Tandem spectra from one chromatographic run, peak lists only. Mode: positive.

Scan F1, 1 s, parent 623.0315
Peak m/z = 540.005 623.030 558.016 477.989 475.993 455.986 415.975 393.971 125.990 413.976
INTENSITY = 10000 8045 3553 3049 1858 1816 1401 868 755 658

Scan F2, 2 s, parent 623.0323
Peak m/z = 623.031 540.006 477.988 558.016 415.974 393.968 475.990 455.986 395.969 541.008
INTENSITY = 10000 9389 5148 4500 2449 2352 1902 1549 1529 1498

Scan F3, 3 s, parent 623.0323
Peak m/z = 623.033 540.006 558.015 477.988 413.979 475.995 455.987 393.970 457.986 415.970
INTENSITY = 10000 7786 4491 3577 2051 2040 1752 1576 1556 1434

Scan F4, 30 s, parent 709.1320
Peak m/z = 622.028 88.111 624.039 623.039 323.981 540.002 307.040
INTENSITY = 10000 1542 1052 836 765 585 526

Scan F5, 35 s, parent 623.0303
Peak m/z = 623.031 540.003 477.990 558.018 475.990 393.969 415.970 541.005 455.986 351.957
INTENSITY = 10000 7382 4898 2661 2628 2443 2331 1961 1642 1210

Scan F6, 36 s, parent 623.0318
Peak m/z = 540.007 623.033 558.017 477.987 475.992 455.986 393.972 351.962 413.978 415.974
INTENSITY = 10000 9005 3027 2730 1603 1501 1345 1224 1174 1155

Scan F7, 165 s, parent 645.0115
Peak m/z = 645.009 246.969 613.175 411.122 138.054 479.839 334.877 444.855 607.013 394.845
INTENSITY = 10000 6099 5592 5169 4831 4744 4490 4405 4321 4236

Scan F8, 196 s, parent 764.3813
Peak m/z = 380.180 764.383 256.162 283.125 382.185 381.192 748.357 385.206 509.221 362.191
INTENSITY = 10000 4954 2605 2495 1694 1603 1584 1511 1511 1476

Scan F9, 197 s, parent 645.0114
Peak m/z = 645.017 467.273 115.036 379.675 336.119 470.303 603.824 574.337 198.090 431.246
INTENSITY = 10000 5952 5786 5702 5457 5457 5374 5042 4875 4711

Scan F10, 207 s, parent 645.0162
Peak m/z = 456.241 428.257 357.176 304.042 494.839 215.134 348.150 406.199 560.689 258.153
INTENSITY = 10000 6239 5563 5338 5338 5113 5113 5038 5038 4812

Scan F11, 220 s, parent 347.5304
Peak m/z = 160.042 114.035 191.079 199.126 190.111 159.088 221.090 218.135 143.086 243.930
INTENSITY = 10000 4824 1130 961 870 859 836 779 757 723

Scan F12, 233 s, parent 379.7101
Peak m/z = 183.147 156.139 331.217 199.128 290.942 245.161 143.091 293.058 250.966 155.114
INTENSITY = 10000 3774 1965 1809 1713 1537 1478 1401 1284 1226

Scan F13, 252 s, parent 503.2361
Peak m/z = 159.091 377.141 303.100 187.088 170.057 459.232 462.234 344.198 144.082 426.200
INTENSITY = 10000 4575 3831 3147 2795 2546 2299 2236 1884 1842

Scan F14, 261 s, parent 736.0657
Peak m/z = 644.011 645.016 151.041 397.021 721.178 570.683 645.109 335.201 399.814 660.422
INTENSITY = 10000 3940 1600 1600 1440 1320 1281 1260 1260 1240

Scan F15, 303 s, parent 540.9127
Peak m/z = 381.030 352.946 354.944 379.030 380.034 540.914 152.999 355.950 353.950 210.067
INTENSITY = 10000 5913 5859 5674 4062 3911 2996 2952 2527 2495

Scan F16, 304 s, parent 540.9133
Peak m/z = 381.029 379.031 354.946 352.947 210.067 540.912 153.000 202.949 380.033 121.027
INTENSITY = 10000 8286 7480 5811 4055 3530 2700 1594 1587 1306

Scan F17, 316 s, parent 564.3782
Peak m/z = 564.378 344.967 141.169 376.922 401.959 397.112 549.108 348.907 402.905 527.072
INTENSITY = 10000 5959 5871 5503 5412 5228 5228 5137 4953 4863

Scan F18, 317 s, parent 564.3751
Peak m/z = 564.380 429.127 288.225 355.023 417.930 255.114 362.074 431.093 341.873 342.921
INTENSITY = 10000 4247 4175 4101 3815 3526 3383 3383 3237 3237

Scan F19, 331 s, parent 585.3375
Peak m/z = 371.215 216.122 202.105 324.217 123.118 159.066 372.223 124.079 201.013 538.037
INTENSITY = 10000 4875 4075 2634 2037 1893 1770 1440 1420 1420

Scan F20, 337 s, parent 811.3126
Peak m/z = 425.136 426.140 427.137 598.930 469.183 382.990 607.327 404.371 138.124 364.814
INTENSITY = 10000 3892 2460 1271 1230 1169 1149 1089 1069 1049

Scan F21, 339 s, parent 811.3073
Peak m/z = 425.135 426.140 409.160 427.137 105.054 308.940 184.073 741.072 448.216 522.800
INTENSITY = 10000 2522 1544 1040 961 867 804 654 646 583

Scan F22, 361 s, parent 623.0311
Peak m/z = 623.030 540.005 477.989 558.016 393.970 475.993 415.973 455.987 413.978 269.943
INTENSITY = 10000 5613 2600 2180 1888 1836 1348 1268 1113 1016

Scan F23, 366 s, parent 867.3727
Peak m/z = 453.166 454.169 455.167 437.194 456.168 438.196 343.197 415.203 450.307 244.042
INTENSITY = 10000 2798 1185 660 654 419 244 234 231 215

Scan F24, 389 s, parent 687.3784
Peak m/z = 409.190 335.149 410.191 353.166 336.161 323.151 317.137 595.334 282.277 408.161
INTENSITY = 10000 4016 1683 1433 1309 1229 1092 944 899 899

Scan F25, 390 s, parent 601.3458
Peak m/z = 323.159 324.160 322.270 323.207 325.162 160.833 339.155 339.292 109.100 323.280
INTENSITY = 10000 1881 1365 572 484 465 453 446 434 415

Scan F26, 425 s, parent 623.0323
Peak m/z = 540.005 623.032 477.985 393.971 475.992 558.017 415.974 541.015 455.987 413.975
INTENSITY = 10000 9907 4060 3118 2655 2143 1663 1605 1447 1257

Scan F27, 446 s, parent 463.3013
Peak m/z = 463.300 247.063 355.170 216.091 268.172 203.058 225.144 308.775 461.316 393.149
INTENSITY = 10000 1459 1364 1288 1288 1174 1061 1023 1023 985

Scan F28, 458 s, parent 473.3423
Peak m/z = 473.346 177.055 267.746 100.075 89.063 155.029 184.081 142.063 264.261 250.891
INTENSITY = 10000 1483 1292 1233 1214 1176 1176 1137 1137 1098

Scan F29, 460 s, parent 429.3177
Peak m/z = 429.318 107.081 179.098 328.229 324.315 328.085 208.962 98.986 111.085 318.868
INTENSITY = 10000 1196 903 833 786 786 774 762 739 739

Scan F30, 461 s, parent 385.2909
Peak m/z = 385.291 152.150 133.104 120.062 164.076 123.120 169.062 327.075 153.068 256.250
INTENSITY = 10000 1459 1265 1187 1148 1129 1129 1109 1070 1031

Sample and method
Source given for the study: Homo sapiens
MS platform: maXis
Preparation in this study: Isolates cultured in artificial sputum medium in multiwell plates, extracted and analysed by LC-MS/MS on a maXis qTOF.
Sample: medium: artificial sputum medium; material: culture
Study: CF Strains ASM Media
Tags: Cystic Fibrosis, isolates, pathogen
